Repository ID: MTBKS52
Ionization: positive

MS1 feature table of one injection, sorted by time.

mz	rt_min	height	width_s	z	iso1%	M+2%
292.989	1.89	1.3e1	4	-	-	-
213.985	1.90	3.9e1	4	-	-	-
189.958	1.90	3.8e1	3	-	-	-
535.198	1.90	1.7e1	6	-	-	-
131.044	1.91	2.0e1	3	-	-	-
145.968	1.91	1.1e1	6	-	-	-
451.994	1.93	1.7e1	4	-	-	-
186.964	1.94	9.1e0	4	-	-	-
375.223	1.94	8.1e0	4	-	-	-
120.084	1.94	7.1e0	4	-	-	-
636.092	1.95	1.2e1	5	-	-	-
474.236	1.96	1.3e1	3	-	-	-
311.132	2.00	2.1e1	3	-	-	-
159.037	2.00	1.5e1	2	-	-	-
156.972	2.00	8.1e0	6	-	-	-
102.094	2.01	2.0e1	9	-	-	-
613.173	2.01	1.6e1	5	-	-	-
130.048	2.01	1.1e1	3	-	-	-
155.003	2.02	2.3e1	4	-	-	-
252.113	2.02	1.9e1	4	-	-	-
148.064	2.04	8.8e0	7	-	-	-
258.154	2.05	2.8e1	3	-	-	-
127.044	2.05	8.1e0	5	-	-	-
323.097	2.05	5.1e0	3	-	-	-
263.963	2.06	1.2e1	3	-	-	-
136.071	2.08	1.6e1	3	-	-	-
241.164	2.10	2.6e1	5	-	-	-
158.966	2.11	4.6e1	5	-	-	-
100.516	2.11	5.1e0	4	-	-	-
143.963	2.11	1.5e1	11	-	-	-
193.927	2.11	7.1e0	4	-	-	-
130.972	2.12	3.1e1	5	-	-	-
201.960	2.13	5.1e0	5	-	-	-
102.091	2.14	1.9e1	7	-	-	-
514.109	2.14	5.1e0	5	-	-	-
104.109	2.15	7.1e0	9	-	-	-
202.958	2.17	1.0e1	4	-	-	-
123.048	2.17	1.0e1	3	-	-	-
111.026	2.18	2.4e1	5	-	-	-
102.095	2.18	2.2e1	18	-	-	-
185.959	2.18	1.0e1	4	-	-	-
140.953	2.18	6.1e0	5	-	-	-
483.091	2.19	9.1e0	4	-	-	-
114.979	2.20	7.1e0	4	-	-	-
141.004	2.20	6.1e0	7	-	-	-
274.182	2.21	1.0e1	2	-	-	-
115.973	2.21	9.1e0	3	-	-	-
152.054	2.22	6.1e0	5	-	-	-
269.117	2.25	2.6e1	5	-	-	-
155.009	2.26	3.3e1	4	-	-	-
160.081	2.27	1.5e1	3	-	-	-
130.054	2.27	1.0e1	6	-	-	-
296.124	2.27	3.2e1	3	-	-	-
491.208	2.27	2.1e1	4	-	-	-
166.091	2.27	1.5e1	9	-	-	-
209.052	2.28	3.6e1	2	-	-	-
139.033	2.28	8.1e0	4	-	-	-
318.174	2.28	7.1e0	4	-	-	-
120.080	2.29	1.1e1	4	-	-	-
115.969	2.29	1.1e1	11	-	-	-
111.043	2.29	6.3e0	3	-	-	-
141.060	2.30	1.3e1	4	-	-	-
253.124	2.30	1.1e1	3	-	-	-
171.999	2.30	6.1e0	5	-	-	-
140.050	2.31	2.9e1	3	-	-	-
128.957	2.33	3.6e1	23	-	-	-
130.972	2.33	2.4e1	8	-	-	-
375.187	2.33	1.1e1	6	-	-	-
100.512	2.33	6.8e0	10	-	-	-
155.002	2.33	3.1e1	4	-	-	-
112.021	2.34	1.1e1	5	-	-	-
140.961	2.36	5.7e0	8	-	-	-
201.014	2.38	1.5e1	6	-	-	-
127.070	2.38	1.1e1	2	-	-	-
130.052	2.38	8.1e0	6	-	-	-
478.127	2.38	5.1e0	7	-	-	-
166.088	2.39	1.7e1	5	-	-	-
376.180	2.39	1.4e1	3	-	-	-
102.097	2.41	1.6e1	4	-	-	-
418.250	2.42	5.1e0	5	-	-	-
328.206	2.43	8.9e0	4	-	-	-
159.981	2.44	6.1e0	3	-	-	-
155.007	2.44	3.2e1	10	-	-	-
161.047	2.44	5.5e0	3	-	-	-
215.140	2.45	1.3e1	3	-	-	-
454.191	2.46	3.7e1	3	-	-	-
130.970	2.48	3.4e1	8	-	-	-
443.168	2.49	2.9e1	3	-	-	-
307.090	2.49	1.0e1	4	-	-	-
353.005	2.51	1.5e1	3	-	-	-
161.963	2.52	1.5e1	2	-	-	-
171.035	2.53	2.8e1	4	-	-	-
191.979	2.53	1.5e1	3	-	-	-
103.058	2.55	3.9e1	4	-	-	-
114.976	2.56	9.8e0	5	-	-	-
115.971	2.58	1.4e1	8	-	-	-
137.064	2.59	4.5e1	3	-	-	-
112.019	2.59	7.1e0	6	-	-	-
153.011	2.59	5.1e0	8	-	-	-
130.971	2.60	3.9e1	23	-	-	-
